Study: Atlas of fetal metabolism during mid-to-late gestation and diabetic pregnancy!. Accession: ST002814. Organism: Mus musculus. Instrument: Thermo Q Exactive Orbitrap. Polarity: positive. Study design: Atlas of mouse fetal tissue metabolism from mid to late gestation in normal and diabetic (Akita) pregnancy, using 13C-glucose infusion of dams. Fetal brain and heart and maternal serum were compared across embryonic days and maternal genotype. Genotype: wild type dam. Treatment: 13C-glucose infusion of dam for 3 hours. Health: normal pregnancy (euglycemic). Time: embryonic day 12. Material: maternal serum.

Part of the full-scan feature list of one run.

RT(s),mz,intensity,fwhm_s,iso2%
554,158.0808,2.4e4,16,-
557,224.1849,3.2e4,16,-
560,212.1020,1.7e5,32,-
560,212.1048,1.2e5,55,-
560,349.0055,4.3e4,13,-
560,450.9995,3.1e4,19,-
560,329.0036,2.6e4,74,-
560,327.0065,2.3e4,16,-
563,340.1806,1.5e5,13,-
563,435.0245,1.3e5,16,-
563,256.1646,1.0e5,86,-
563,727.0981,1.0e5,16,-
563,532.9998,4.5e4,13,-
563,234.1328,3.9e4,80,-
563,743.0748,3.7e4,13,-
563,415.0287,3.0e4,32,-
563,217.1790,2.5e4,25,-
563,250.0499,2.3e4,13,-
567,343.1905,3.3e5,16,-
567,337.0477,1.6e5,16,-
567,315.1843,1.5e5,13,-
567,295.1488,1.1e5,13,-
567,629.1217,1.1e5,13,-
567,191.1021,8.8e4,38,-
567,312.1741,5.5e4,13,-
567,125.0708,3.2e4,77,-
567,299.3040,3.0e4,19,-
567,147.1123,2.7e4,13,-
567,205.0852,2.3e4,16,-
567,228.1222,2.3e4,19,-
570,132.1016,3.6e4,19,-
576,372.0700,2.8e5,27,-
576,899.2439,2.7e5,15,-
579,354.0393,3.1e5,12,-
579,114.0543,1.7e5,15,-
582,73.5243,2.7e5,24,-
582,447.9883,2.5e5,24,-
582,346.0086,2.2e5,30,-
582,629.1022,1.9e5,15,-
582,499.0575,1.8e5,21,-
585,350.0136,2.2e5,34,-
585,132.0570,1.6e5,24,-
585,86.0591,1.3e5,24,-
588,101.0462,1.2e5,21,-
591,102.0508,1.8e5,21,-
593,276.1550,1.8e5,9,-
593,304.1601,1.7e5,12,-
597,212.1278,7.2e4,17,-
600,607.1669,1.2e5,13,-
600,217.0815,8.6e4,52,-
600,212.0614,7.9e4,36,-
603,292.9595,1.4e5,33,-
603,323.1073,1.3e5,13,-
603,629.1513,1.0e5,10,-
603,256.1645,8.8e4,43,-
603,152.0470,8.1e4,43,-
603,147.0761,4.3e4,33,-
603,721.1099,3.9e4,13,-
603,78.7690,3.5e4,20,-
603,213.0937,3.5e4,37,-
603,155.1063,3.1e4,47,-
603,102.0915,2.9e4,58,-
607,315.0593,8.0e4,20,-
607,526.1665,5.2e4,17,-
607,820.0426,4.7e4,13,-
607,124.0868,4.3e4,40,-
607,492.9866,3.9e4,17,-
607,230.1394,3.7e4,50,-
607,330.1684,3.5e4,37,-
607,208.1903,3.1e4,54,-
607,151.1114,2.7e4,391,-
607,188.1277,2.6e4,58,-
607,169.1219,2.4e4,51,-
610,337.0607,1.1e5,17,-
610,416.1261,9.9e4,13,-
610,429.0206,6.5e4,13,-
610,309.1646,5.1e4,20,-
610,353.0253,4.4e4,17,-
610,241.1537,4.4e4,50,-
610,527.9557,3.9e4,13,-
610,435.0374,3.3e4,13,-
610,304.2470,2.5e4,388,-
610,383.2161,2.3e4,54,-
610,451.0020,2.1e4,13,-
610,212.0809,1.9e4,34,-
610,142.0860,1.8e4,44,-
613,231.0969,9.9e4,20,-
613,142.9478,9.4e4,13,-
613,156.0764,7.3e4,27,-
613,400.2427,6.2e4,57,-
613,172.1157,5.7e4,378,-
613,122.0811,4.4e4,33,-
613,212.1301,4.3e4,27,-
613,315.1568,4.3e4,20,-
613,212.0105,3.6e4,40,-
613,217.1064,3.1e4,54,-
613,205.1542,2.7e4,13,-
613,158.1536,2.1e4,51,-
613,178.0350,1.9e4,378,-
613,156.1016,1.4e4,27,-
617,613.1573,3.1e5,17,-
617,100.1123,2.9e5,30,-
617,308.0900,9.5e4,58,-
617,122.0270,7.1e4,47,-
617,307.0824,3.7e4,13,-
617,163.0532,3.5e4,40,-
617,275.0868,3.5e4,27,-
617,120.0655,3.0e4,51,-
617,194.0656,2.7e4,13,-
617,217.1792,2.1e4,51,-
617,177.0390,2.1e4,14,-
617,146.0808,2.0e4,41,-
617,158.0808,1.9e4,41,-
617,228.1954,1.9e4,47,-
617,136.0424,1.4e4,48,-
617,204.1225,1.4e4,27,-
617,174.1120,1.4e4,381,-
617,166.1070,1.4e4,41,-
617,176.0918,1.3e4,107,-
617,90.0917,1.2e4,30,-
620,76.0398,7.2e4,70,-
620,198.9429,5.5e4,34,-
620,370.0967,3.6e4,17,-
620,112.0870,2.9e4,30,-
620,252.1437,2.4e4,37,-
620,502.0006,2.3e4,14,-
620,159.0760,1.6e4,378,-
620,296.2575,1.6e4,86,-
620,393.0005,1.2e4,27,-
620,191.1103,1.0e4,24,-
623,429.0103,6.8e4,20,-
623,158.9121,3.8e4,27,-
623,212.0585,3.6e4,31,-
623,195.1223,3.1e4,388,-
623,435.0273,3.0e4,17,-
623,413.0327,1.4e4,17,-
627,252.9763,3.2e5,17,-
627,257.9316,1.0e5,20,-
627,176.9611,8.6e4,27,-
627,235.9498,6.5e4,17,-
627,372.9251,3.6e4,17,-
627,306.0256,3.1e4,14,-
627,268.9498,3.0e4,14,-
627,625.9126,2.4e4,17,-
627,256.9271,2.0e4,14,-
627,171.1373,2.0e4,51,-
627,310.9811,1.9e4,17,-
627,191.0327,1.8e4,14,-
627,143.0812,1.7e4,44,-
627,139.9786,1.4e4,14,-
627,192.1669,1.1e4,372,-
627,331.0737,9.2e3,14,-
627,251.9238,8.4e3,14,-
630,133.0275,3.4e5,17,-
630,137.9828,2.8e5,20,-
630,363.0141,9.9e4,14,-
630,367.9696,8.8e4,17,-
630,230.9944,8.7e4,14,-
630,371.0187,7.7e4,37,-
630,597.9569,5.6e4,14,-
630,482.9635,5.4e4,14,-
630,250.0167,4.6e4,14,-
630,153.9567,4.6e4,17,-
630,193.9876,3.8e4,30,-
630,712.9499,3.6e4,14,-
630,388.0452,3.4e4,30,-
630,942.9377,3.4e4,14,-
630,254.9722,2.6e4,14,-
630,469.0333,2.4e4,14,-
630,179.0092,2.2e4,17,-
630,273.9059,2.2e4,20,-
630,602.9120,2.1e4,14,-
630,487.9186,2.0e4,14,-
630,135.0233,1.9e4,14,-
630,452.0065,1.1e4,20,-
630,256.8793,9.1e3,14,-
630,198.1484,8.4e3,84,-
633,444.0299,8.7e4,17,-
633,240.9051,3.3e4,20,-
633,192.0498,2.5e4,13,-
633,228.1224,2.4e4,107,-
633,277.0314,2.2e4,13,-
633,278.8610,1.8e4,20,-
633,294.0575,1.7e4,13,-
633,673.2269,1.3e4,24,-
637,142.9383,1.7e5,31,-
637,205.1291,3.0e4,17,-
637,183.9647,2.7e4,24,-
637,164.9201,2.1e4,27,-
637,354.0251,1.9e4,20,-
637,466.0119,9.6e3,14,-
640,142.9477,4.8e4,10,-
640,337.0605,1.4e4,14,-
640,315.1391,7.4e3,14,-
640,239.1483,4.1e3,35,-
644,334.9641,2.5e4,14,-
644,164.1278,1.6e4,24,-
644,342.1687,5.6e3,77,-
644,112.0757,3.9e3,38,-
647,230.9895,2.6e5,18,10
647,236.9974,1.5e5,38,10
647,407.0416,1.0e5,14,-
647,218.0256,1.0e5,18,-
647,288.9474,8.9e4,35,8
647,193.0339,8.8e4,18,-
647,147.0284,5.9e4,18,-
647,175.1437,4.9e4,17,-
647,268.0653,4.5e4,14,-
647,213.0705,4.2e4,18,-
647,291.9575,2.1e4,35,-
647,175.0233,2.1e4,14,-
647,502.9555,1.9e4,14,-
647,139.0022,1.8e4,18,-
647,326.9320,1.5e4,17,-
647,341.0020,1.2e4,18,-
647,622.0045,1.1e4,18,-
647,398.9546,9.6e3,18,-
647,304.9211,8.3e3,21,-
647,393.9991,7.2e3,14,-
647,139.0499,5.0e3,77,-
647,179.0481,4.5e3,35,-
647,204.1590,4.1e3,24,-
647,341.9969,3.9e3,14,-
651,266.9656,2.6e5,24,8
651,283.9921,1.2e5,24,8
651,429.0234,1.0e5,18,30
651,269.9756,6.1e4,24,-
651,252.9711,2.9e4,35,-
651,287.0021,2.9e4,28,-
651,523.0698,1.7e4,14,-
651,214.9323,1.6e4,18,-
651,444.9974,1.6e4,14,-
651,409.0179,1.4e4,14,-
651,215.1012,1.4e4,18,-
651,366.9244,1.2e4,32,-
651,214.9792,1.0e4,14,-
651,292.9925,8.9e3,14,-
651,500.0342,7.6e3,38,-
654,213.1202,2.9e4,17,-
658,264.0705,3.1e5,17,-
658,286.0523,1.5e5,17,-
658,302.0262,1.5e4,14,-
661,115.0866,2.0e5,17,-
661,155.0787,1.1e5,17,-
661,344.1835,1.9e4,17,-
661,177.0865,1.6e4,21,-
661,171.0530,1.2e4,21,-
661,347.1046,1.1e4,17,-
661,357.2481,8.6e3,21,-
661,421.0366,8.0e3,14,-
661,136.1069,7.8e3,14,-
661,149.0593,4.0e3,17,-
665,163.1073,3.8e4,21,-
665,177.0606,2.4e4,17,-
665,134.0941,1.4e4,21,-
665,133.0927,1.0e4,14,-
665,275.0368,8.1e3,14,-
668,258.9792,2.1e4,45,-
668,334.9737,1.7e4,42,-
668,133.1147,1.3e4,17,-
668,133.1386,1.1e4,21,-
668,356.9555,8.4e3,49,-
668,412.9508,4.2e3,28,-
672,160.0753,1.8e5,14,-
672,448.0843,5.7e3,42,-
672,274.9529,4.4e3,14,-
675,307.0760,5.2e4,14,-
675,523.9961,4.6e4,18,-
675,329.0579,3.3e4,14,-
675,545.9777,1.2e4,18,-
675,330.0716,1.1e4,87,-
675,218.1492,7.2e3,17,-
678,189.1341,1.6e5,24,-
678,161.1053,3.9e4,21,-
678,310.9293,1.3e4,60,-
678,161.1189,1.1e4,17,-
678,161.1559,9.2e3,17,-
678,492.9867,7.8e3,56,-
678,201.1117,5.7e3,70,-
678,113.0710,5.4e3,73,-
678,150.0263,4.7e3,49,-
678,527.9547,4.1e3,25,-
682,183.1100,2.3e5,17,-
682,205.0918,8.0e4,17,-
682,130.0861,6.2e4,21,-
682,372.2149,6.2e4,17,-
682,404.1736,6.1e4,28,-
682,281.0863,4.1e4,17,-
682,162.1252,3.5e4,17,-
682,144.1015,2.7e4,25,-
682,303.0680,2.1e4,17,-
682,375.1360,1.6e4,17,-
682,199.0837,1.4e4,21,-
682,212.1046,1.3e4,31,-
682,245.0841,1.2e4,17,-
682,205.1178,1.1e4,25,-
682,116.1070,8.6e3,32,-
682,188.1389,8.6e3,17,-
682,221.0657,8.4e3,14,-
682,196.1174,6.0e3,42,-
682,164.1357,5.3e3,70,-
682,216.1225,4.9e3,66,-
682,224.1276,4.8e3,53,-
682,221.0736,4.2e3,56,-
686,161.1207,3.2e4,17,-
686,161.1336,2.0e4,14,-
686,212.1048,1.6e4,42,-
686,161.1370,1.4e4,14,-
686,177.1276,1.0e4,32,-
686,359.0630,8.8e3,14,-
686,410.0297,8.6e3,53,-
686,212.1082,7.9e3,32,-
686,181.1218,4.8e3,74,-
686,172.1691,4.5e3,45,-
689,177.0543,5.6e3,77,-
689,276.9197,5.4e3,39,-
689,117.0699,5.2e3,39,-
693,157.1696,2.1e4,56,-
693,250.0373,2.0e4,18,-
693,240.9241,1.2e4,46,-
693,202.0680,1.1e4,42,-
693,198.0004,7.8e3,53,-
693,250.9933,6.0e3,42,-
693,106.9716,5.2e3,35,-
693,164.9202,4.6e3,42,-
693,286.2004,4.1e3,35,-
696,261.1201,1.7e4,53,-
696,203.1498,1.6e4,21,-
696,262.9061,1.4e4,39,-
696,160.1077,1.2e4,18,-
696,242.9064,1.1e4,39,-
696,178.0989,8.7e3,39,-
696,160.0537,7.6e3,32,-
696,177.0940,7.4e3,25,-
696,274.9931,6.6e3,46,-
696,183.9742,6.6e3,46,-
696,216.0659,6.1e3,46,-
696,297.0602,5.3e3,25,-
696,340.8830,4.8e3,21,-
696,280.9343,4.3e3,18,-
700,142.9478,1.4e5,49,-
700,128.9533,6.1e4,46,-
700,193.0942,4.1e4,56,-
700,144.9271,4.1e4,42,-
700,220.9247,3.8e4,49,-
700,158.9217,2.0e4,49,-
700,198.9429,2.0e4,53,-
700,353.0253,1.4e4,56,-
700,332.0537,1.4e4,84,-
700,180.9034,1.4e4,46,-
700,236.0723,1.3e4,60,-
700,209.0682,1.3e4,42,-
700,354.0349,1.3e4,46,-
700,197.0164,1.2e4,53,-
700,313.9820,1.1e4,42,-
700,391.9593,1.1e4,42,-
700,297.9600,1.1e4,42,-
700,380.8930,1.0e4,35,-
700,177.1643,1.0e4,35,-
700,300.8907,8.8e3,42,-
700,402.8741,7.8e3,28,-
700,302.9159,7.6e3,35,-
700,160.1288,6.9e3,18,-
700,160.0683,6.4e3,25,-
700,346.9807,6.3e3,39,-
700,236.8985,6.1e3,35,-
700,215.0759,6.0e3,39,-
700,351.9361,5.9e3,32,-
700,140.9588,5.3e3,18,-
700,300.9277,5.0e3,18,-
700,81.0174,4.9e3,70,-
700,337.0483,4.9e3,49,-
700,135.0802,4.9e3,67,-
700,117.1386,4.8e3,46,-
700,226.0969,4.7e3,70,-
700,151.0862,4.4e3,21,-
700,218.9356,4.3e3,14,-
703,164.9296,5.6e4,46,-
703,168.9456,2.4e4,42,-
703,256.0581,2.0e4,46,-
703,396.9147,1.4e4,39,-
703,400.8861,1.4e4,32,-
703,413.1176,1.3e4,18,-
703,322.9089,1.2e4,32,-
703,318.9377,9.4e3,39,-
703,375.9368,9.2e3,42,-
703,418.0728,8.8e3,14,-
703,184.9196,8.3e3,35,-
703,186.9115,8.3e3,39,-
703,212.0325,8.2e3,46,-
703,273.9591,8.1e3,39,-
703,166.9746,7.8e3,42,-
703,244.9320,7.5e3,21,-
703,78.9561,6.5e3,49,-
703,324.8979,6.1e3,28,-
703,320.9263,5.9e3,14,-
703,295.9717,5.3e3,21,-
703,220.1770,5.2e3,67,-
703,370.9807,4.9e3,21,-
703,434.0367,4.8e3,14,-
